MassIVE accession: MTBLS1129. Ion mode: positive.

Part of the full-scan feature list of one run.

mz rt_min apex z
245.914 2.74 2.1e3 -
833.939 2.75 6.5e3 2
568.944 2.75 6.1e3 3
426.962 2.75 4.9e3 2
478.486 2.75 4.4e3 -
468.756 2.75 2.9e3 2
581.593 2.75 2.0e3 3
538.530 2.75 1.2e4 2
431.229 2.75 4.6e3 -
415.253 2.75 4.5e3 -
282.907 2.75 4.0e3 -
478.234 2.75 3.5e3 2
717.703 2.75 3.2e3 3
400.586 2.75 3.0e3 3
588.265 2.75 2.9e3 2
465.251 2.75 2.8e3 2
431.027 2.76 3.6e3 -
615.583 2.76 2.9e3 -
431.430 2.76 2.6e3 -
615.329 2.76 2.5e3 -
343.539 2.76 1.2e4 3
300.199 2.76 1.1e4 2
360.236 2.76 3.5e3 -
282.903 2.76 3.1e3 -
615.839 2.76 2.2e3 -
195.960 2.76 2.0e3 -
257.979 2.77 9.0e3 -
514.802 2.77 4.8e3 2
257.975 2.78 8.9e3 1
502.262 2.78 8.9e3 3
536.790 2.78 2.3e3 -
663.881 2.79 1.0e4 1
682.859 2.79 2.1e3 2
663.887 2.79 1.2e4 2
441.788 2.79 5.3e3 2
455.575 2.79 4.5e3 3
882.564 2.79 3.5e3 1
495.766 2.79 2.0e3 2
615.298 2.80 5.4e3 2
756.722 2.80 3.3e3 3
245.138 2.80 2.5e3 -
537.284 2.80 4.0e3 -
568.046 2.80 3.5e3 2
555.363 2.80 3.3e3 -
653.866 2.80 2.8e3 -
443.936 2.80 2.4e3 -
250.605 2.81 4.7e3 -
590.034 2.81 3.4e3 2
447.597 2.81 2.8e3 3
567.801 2.81 2.8e3 2
589.782 2.81 2.7e3 2
522.632 2.81 2.7e3 3
525.778 2.81 2.5e3 2
741.345 2.81 2.5e3 1
525.524 2.81 2.3e3 2
256.191 2.81 2.2e3 -
741.744 2.81 4.8e3 -
617.956 2.81 3.5e3 -
236.995 2.81 2.7e3 -
700.368 2.81 2.5e3 3
529.824 2.81 2.5e3 -
529.626 2.82 9.2e3 3
618.291 2.82 7.3e3 -
618.121 2.82 6.3e3 3
741.543 2.82 4.4e3 -
741.943 2.82 3.9e3 -
530.109 2.82 3.8e3 -
743.394 2.82 2.6e3 1
742.142 2.82 2.3e3 -
793.932 2.82 2.3e3 2
537.941 2.82 2.2e3 -
618.626 2.82 2.6e3 -
521.781 2.83 3.7e3 2
481.263 2.83 9.3e3 1
513.299 2.83 3.3e3 -
513.047 2.83 2.7e3 -
576.624 2.84 4.6e3 3
649.133 2.84 2.7e3 3
577.286 2.84 2.7e3 -
649.300 2.84 2.5e3 -
529.332 2.84 2.2e3 -
585.811 2.84 6.5e3 2
619.314 2.84 2.6e3 -
586.819 2.84 2.4e3 2
564.337 2.85 3.4e3 2
575.332 2.85 2.9e3 2
674.336 2.85 2.3e3 -
257.979 2.85 8.5e3 -
376.562 2.85 5.9e3 3
513.610 2.85 5.0e3 3
441.269 2.85 3.5e3 2
623.814 2.86 4.2e3 2
623.820 2.86 5.2e3 2
565.603 2.87 6.1e3 3
271.916 2.87 2.9e3 -
594.615 2.87 2.7e3 3
579.591 2.87 2.4e3 3
452.251 2.87 7.4e3 -
241.999 2.87 2.4e3 -
501.602 2.88 5.3e3 3
360.187 2.88 3.5e3 3
393.201 2.88 3.3e3 2
393.451 2.88 2.7e3 -
258.130 2.88 2.3e3 -
523.931 2.88 2.3e3 -
499.595 2.89 1.1e4 3
499.929 2.89 9.2e3 -
257.975 2.89 8.1e3 -
539.777 2.89 3.6e3 2
634.818 2.89 2.4e3 2
748.891 2.89 5.8e3 2
236.999 2.89 2.8e3 -
512.242 2.90 3.1e3 3
475.324 2.90 2.7e3 -
272.933 2.90 9.1e3 -
525.290 2.91 5.5e3 -
503.888 2.91 2.2e3 -
445.262 2.91 2.1e3 -
520.332 2.91 1.2e4 -
239.966 2.91 9.2e3 -
455.160 2.91 4.2e3 1
154.005 2.91 2.7e3 -
423.259 2.92 9.1e3 2
626.832 2.92 5.3e3 2
442.232 2.92 2.1e3 2
494.276 2.92 7.2e3 2
329.855 2.92 4.7e3 3
699.404 2.92 2.1e3 -
572.810 2.93 2.8e3 2
271.913 2.93 2.8e3 -
278.027 2.93 2.1e3 -
471.761 2.93 5.1e3 -
480.497 2.93 3.6e3 2
675.868 2.93 3.6e3 2
705.392 2.93 2.9e3 2
640.323 2.93 2.7e3 3
603.998 2.93 2.3e3 3
389.198 2.94 4.0e3 3
480.743 2.94 3.1e3 2
583.292 2.94 2.9e3 2
603.991 2.94 2.3e3 3
675.614 2.94 2.0e3 2
474.973 2.94 7.1e3 2
475.225 2.94 7.0e3 -
528.787 2.94 7.0e3 2
632.962 2.94 6.0e3 3
282.903 2.94 3.4e3 -
506.758 2.94 2.3e3 -
575.313 2.94 2.0e3 -
610.845 2.95 1.2e4 2
514.802 2.95 8.6e3 2
661.320 2.95 3.2e3 -
412.880 2.95 6.2e3 -
618.817 2.95 4.9e3 2
441.271 2.95 4.4e3 2
621.832 2.95 3.9e3 2
413.219 2.95 3.7e3 -
648.330 2.95 2.3e3 3
219.896 2.96 2.3e3 -
579.916 2.96 2.2e3 3
611.854 2.96 2.0e3 -
571.331 2.96 3.3e3 2
569.316 2.97 3.5e3 -
564.358 2.97 8.4e3 1
606.843 2.97 4.2e3 2
244.216 2.97 2.5e3 -
218.974 2.97 2.5e3 -
241.999 2.98 2.4e3 -
276.126 2.98 2.7e3 -
707.118 2.98 2.6e3 2
618.087 2.98 2.1e3 -
257.975 2.99 8.2e3 -
441.400 2.99 7.4e3 -
628.081 2.99 3.3e3 2
427.186 2.99 2.3e3 -
515.938 2.99 2.1e3 3
437.250 3.00 8.2e3 2
652.683 3.00 5.0e3 3
628.330 3.00 4.6e3 -
459.230 3.00 2.9e3 -
459.479 3.00 2.8e3 -
126.128 3.00 2.6e3 -
183.187 3.00 2.1e3 -
583.332 3.01 3.0e3 -
553.797 3.01 2.3e3 -
680.361 3.01 2.2e3 2
766.403 3.01 2.3e3 -
583.079 3.01 2.2e3 2
231.908 3.02 7.9e3 -
88.023 3.02 6.1e3 -
100.112 3.02 5.3e3 -
219.900 3.02 2.5e3 -
539.959 3.02 1.0e4 3
271.916 3.02 2.8e3 -
552.607 3.02 2.2e3 3
564.261 3.03 8.2e3 -
809.431 3.03 3.4e3 2
167.549 3.03 3.2e3 -
955.889 3.03 2.3e3 2
608.384 3.03 6.0e3 1
